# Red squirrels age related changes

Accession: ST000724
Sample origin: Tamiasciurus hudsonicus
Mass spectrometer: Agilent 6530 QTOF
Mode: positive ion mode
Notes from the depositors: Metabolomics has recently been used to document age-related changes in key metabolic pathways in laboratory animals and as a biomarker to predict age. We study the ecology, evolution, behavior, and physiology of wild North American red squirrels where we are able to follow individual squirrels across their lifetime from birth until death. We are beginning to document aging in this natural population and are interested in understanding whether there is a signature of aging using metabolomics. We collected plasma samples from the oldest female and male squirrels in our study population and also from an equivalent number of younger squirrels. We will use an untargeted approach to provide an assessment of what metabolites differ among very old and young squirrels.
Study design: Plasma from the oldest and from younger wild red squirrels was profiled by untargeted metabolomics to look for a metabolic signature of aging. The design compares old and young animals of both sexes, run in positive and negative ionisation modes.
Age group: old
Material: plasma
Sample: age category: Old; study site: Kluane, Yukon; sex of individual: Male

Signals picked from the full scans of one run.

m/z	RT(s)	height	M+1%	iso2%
492.272	1127	4.5e3	28	-
469.283	1127	4.0e3	-	-
237.147	1127	1.1e4	-	-
277.180	1127	9.1e3	17	-
237.180	1127	7.7e3	-	-
470.289	1127	3.8e3	35	-
155.142	1127	3.7e3	-	-
167.013	1128	6.9e3	-	-
158.998	1130	1.2e4	-	-
195.104	1130	3.3e3	-	-
296.221	1130	8.0e3	-	-
251.166	1130	4.4e3	-	-
435.286	1131	5.0e3	31	-
291.161	1131	4.3e3	23	-
184.988	1131	7.7e3	-	-
228.196	1131	4.5e3	17	-
186.985	1131	3.2e3	-	-
351.216	1132	7.5e3	-	-
357.204	1133	1.4e4	24	-
367.244	1133	3.9e3	-	-
317.212	1134	5.3e3	-	-
273.149	1134	3.5e3	-	-
220.168	1135	1.4e4	-	-
358.295	1135	1.0e4	23	-
418.263	1137	3.2e3	36	-
186.982	1138	3.4e3	-	-
295.225	1138	3.3e3	-	-
143.961	1138	8.5e3	-	-
116.986	1138	4.5e3	-	-
145.955	1140	3.8e3	-	-
256.228	1140	4.7e3	-	-
582.375	1140	3.3e3	-	-
335.222	1144	7.4e3	24	-
110.009	1144	4.6e3	-	-
301.215	1144	3.9e3	-	-
418.263	1144	3.6e3	-	-
461.325	1145	3.8e3	32	-
479.335	1145	1.1e4	35	-
519.330	1145	1.0e4	35	-
319.198	1145	5.5e3	24	-
182.985	1146	9.6e3	-	-
317.213	1147	6.2e3	-	-
265.179	1147	6.2e3	22	-
395.209	1147	4.4e3	24	-
145.955	1147	3.6e3	-	-
355.236	1147	3.6e3	30	-
395.206	1148	4.8e3	22	-
97.970	1148	5.4e3	-	-
143.961	1149	8.9e3	-	-
142.967	1150	4.4e3	-	-
303.231	1150	3.4e3	29	-
343.225	1150	1.2e4	20	15
113.964	1151	3.7e3	-	-
184.987	1152	7.8e3	-	-
116.986	1152	4.7e3	-	-
186.984	1152	3.4e3	-	-
158.998	1153	1.1e4	-	-
357.205	1154	1.9e4	24	-
172.977	1154	1.0e4	-	-
96.962	1154	3.3e3	-	-
128.987	1155	6.4e3	-	-
145.035	1157	3.2e3	-	-
317.212	1160	3.3e3	24	-
233.190	1161	6.2e3	21	-
281.174	1162	8.0e3	16	-
142.967	1162	4.5e3	-	-
294.208	1163	3.2e3	-	-
182.985	1163	9.4e3	-	-
277.181	1164	3.4e3	22	-
239.095	1166	1.5e4	24	-
456.260	1166	2.2e4	29	-
263.201	1166	1.3e4	24	-
493.154	1166	6.4e3	26	-
403.213	1166	5.8e3	29	-
313.093	1166	5.6e3	16	-
421.223	1166	4.9e3	25	-
265.180	1166	4.7e3	-	-
483.198	1166	4.1e3	28	-
899.440	1166	3.2e3	46	17
523.186	1167	8.6e3	29	-
347.220	1167	6.5e3	20	-
400.306	1167	4.8e3	-	-
440.292	1167	4.7e3	32	-
492.145	1167	4.1e3	-	-
273.184	1168	3.7e3	-	-
437.198	1168	3.4e3	39	-
222.100	1168	3.9e3	-	-
353.231	1168	3.7e3	22	-
140.994	1169	3.3e3	-	-
236.114	1170	1.3e4	-	-
357.205	1170	1.2e4	23	14
258.096	1171	9.2e3	-	-
309.206	1172	1.9e4	26	-
172.977	1172	9.9e3	-	-
285.148	1172	3.8e3	17	-
293.208	1172	3.6e3	-	-
235.168	1172	4.4e3	-	-
512.336	1175	1.3e4	30	6
110.009	1175	4.6e3	-	-
295.225	1175	3.5e3	-	-
359.220	1176	9.4e3	25	-
338.265	1176	4.3e3	-	-
317.214	1176	7.9e3	-	-
289.181	1177	3.5e3	-	-
303.158	1178	1.3e4	18	-
343.225	1178	5.4e3	-	-
113.964	1179	3.9e3	-	-
420.279	1180	4.5e3	-	-
289.189	1181	3.7e3	-	-
275.168	1181	3.5e3	-	-
565.306	1182	7.3e3	37	12
427.319	1182	3.2e3	27	-
295.226	1184	4.8e3	26	-
311.220	1184	4.3e3	-	-
158.998	1184	1.2e4	-	-
301.216	1185	1.1e4	-	-
285.222	1185	1.0e4	22	-
293.208	1185	4.4e3	23	-
291.196	1187	1.8e4	23	-
513.319	1187	1.7e4	32	7
455.315	1187	4.3e3	40	-
333.205	1187	3.3e3	-	-
292.199	1187	3.6e3	-	-
371.206	1188	1.7e4	21	-
479.336	1188	5.5e3	40	-
267.194	1188	1.3e4	18	-
227.201	1188	9.0e3	15	-
297.210	1189	5.8e3	-	-
435.200	1189	1.5e4	22	9
237.184	1190	4.3e3	-	-
359.220	1190	4.5e3	-	-
140.991	1190	3.2e3	-	-
299.201	1191	3.2e3	-	-
337.236	1191	2.1e4	19	-
357.205	1191	2.0e4	24	-
325.203	1191	3.3e3	29	28
235.169	1192	1.9e4	20	-
263.166	1192	5.2e3	-	-
221.153	1192	4.9e3	18	-
349.063	1192	3.3e3	-	-
317.215	1192	7.9e3	25	-
261.148	1192	6.4e3	-	-
239.168	1192	3.2e3	-	-
167.013	1193	7.0e3	-	-
322.648	1193	3.2e3	47	-
258.278	1194	4.2e3	18	-
140.995	1195	3.6e3	-	-
251.199	1196	5.6e3	-	-
265.179	1198	6.4e3	17	-
296.223	1199	9.7e3	-	-
587.358	1199	5.9e3	35	16
645.362	1199	3.5e3	46	-
297.235	1199	3.3e3	-	-
301.180	1199	1.1e4	-	-
443.247	1200	3.2e3	-	-
159.003	1201	8.8e3	-	-
607.338	1202	5.5e3	-	-
299.120	1202	5.2e3	-	-
252.129	1202	5.2e3	-	-
372.209	1202	4.8e3	-	-
691.445	1202	4.5e3	43	-
837.554	1202	4.2e3	59	33
512.397	1202	3.8e3	-	-
331.216	1202	3.7e3	-	-
366.251	1202	3.5e3	-	-
581.285	1202	3.5e3	43	-
598.326	1202	3.3e3	37	-
268.102	1202	3.2e3	-	-
961.698	1202	1.8e4	69	22
445.331	1202	1.1e4	31	8
463.342	1202	1.0e4	-	-
357.205	1202	9.7e3	24	-
851.549	1202	9.6e3	59	-
622.303	1202	6.7e3	47	-
526.411	1202	4.4e3	39	-
597.332	1202	4.4e3	-	-
612.292	1202	4.2e3	48	31
743.510	1202	3.9e3	66	-
624.314	1203	4.1e3	36	42
446.332	1203	3.4e3	-	-
339.254	1203	5.2e3	31	-
309.189	1204	5.5e3	-	-
281.178	1204	3.6e3	-	-
338.263	1205	3.7e3	-	-
289.180	1207	5.7e3	20	-
261.147	1207	4.3e3	-	-
464.284	1209	9.8e3	33	11
330.263	1209	7.4e3	-	-
522.286	1209	4.9e3	34	-
313.238	1209	5.7e3	22	-
311.220	1210	4.0e3	-	-
140.993	1210	3.2e3	-	-
432.333	1211	8.7e3	42	-
319.229	1211	3.2e3	-	-
128.987	1212	6.9e3	-	-
347.221	1212	4.6e3	-	-
259.189	1213	8.9e3	16	-
147.066	1213	6.8e3	-	-
97.970	1213	5.9e3	-	-
399.181	1213	5.2e3	28	-
